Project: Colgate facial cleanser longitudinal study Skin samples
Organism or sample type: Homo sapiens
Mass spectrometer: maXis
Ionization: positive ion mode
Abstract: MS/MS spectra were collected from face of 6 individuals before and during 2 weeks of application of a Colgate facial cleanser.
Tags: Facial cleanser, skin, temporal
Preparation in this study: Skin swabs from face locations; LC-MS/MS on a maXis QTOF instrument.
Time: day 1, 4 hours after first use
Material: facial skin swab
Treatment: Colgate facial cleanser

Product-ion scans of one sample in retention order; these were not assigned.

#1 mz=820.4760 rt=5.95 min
m/z	INTENSITY
127.1162	28
239.1020	28
296.2963	41
331.2405	41
341.2624	49
386.1803	26
421.2238	100
689.9865	28
723.4754	67
820.4744	32

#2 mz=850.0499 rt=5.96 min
m/z	INTENSITY
228.9145	4
245.9326	5
451.9514	5
563.9749	5
655.9916	8
675.9830	13
767.5181	8
808.0007	100
809.0105	13
850.0466	41

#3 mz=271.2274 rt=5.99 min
m/z	INTENSITY
105.0679	9
111.1157	13
113.0617	10
121.1063	11
156.1445	7
161.1301	14
166.1002	11
235.2013	10
236.2154	11
271.2295	100

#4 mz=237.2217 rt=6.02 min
m/z	INTENSITY
95.0875	12
127.1132	4
163.0761	12
219.2107	29
220.2807	6
237.2242	100

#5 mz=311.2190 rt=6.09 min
m/z	INTENSITY
83.0530	12
85.1052	12
95.0889	20
269.2141	9
269.2509	18
276.2127	16
277.2199	14
309.2068	10
309.2447	14
311.2181	100

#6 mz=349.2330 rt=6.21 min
m/z	INTENSITY
179.0167	19
197.1476	17
212.1045	15
253.1579	20
274.1328	24
279.1966	26
301.2111	16
347.1986	8
347.2355	5
349.2354	100

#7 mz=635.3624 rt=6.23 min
m/z	INTENSITY
332.2879	10
337.1065	13
349.1779	27
351.1342	9
363.1786	11
365.1375	100
366.1442	20
556.4483	31
557.4421	18
635.3607	10

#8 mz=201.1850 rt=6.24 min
m/z	INTENSITY
154.0349	13
173.1222	12
183.1370	12
189.0425	18
201.1866	100

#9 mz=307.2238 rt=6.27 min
m/z	INTENSITY
95.0826	10
109.1014	8
123.1124	8
137.0673	7
156.9786	8
291.2211	7
291.2461	11
291.2722	8
305.2142	8
307.2233	100

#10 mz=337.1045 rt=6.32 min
m/z	INTENSITY
171.1224	3
177.1237	4
191.0681	3
240.0953	3
319.2241	5
321.2509	4
335.1239	14
335.1577	3
335.2181	8
337.1044	100

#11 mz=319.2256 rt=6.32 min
m/z	INTENSITY
101.0554	4
151.0940	4
189.1162	4
219.1387	5
241.1363	4
283.2086	4
301.2144	9
317.2116	10
317.2928	6
319.2223	100

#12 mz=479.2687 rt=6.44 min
m/z	INTENSITY
183.0941	5
238.1074	6
261.1510	6
291.1959	5
399.3087	100
400.3071	43
417.3124	5
436.1741	6
454.1969	6
477.2938	5
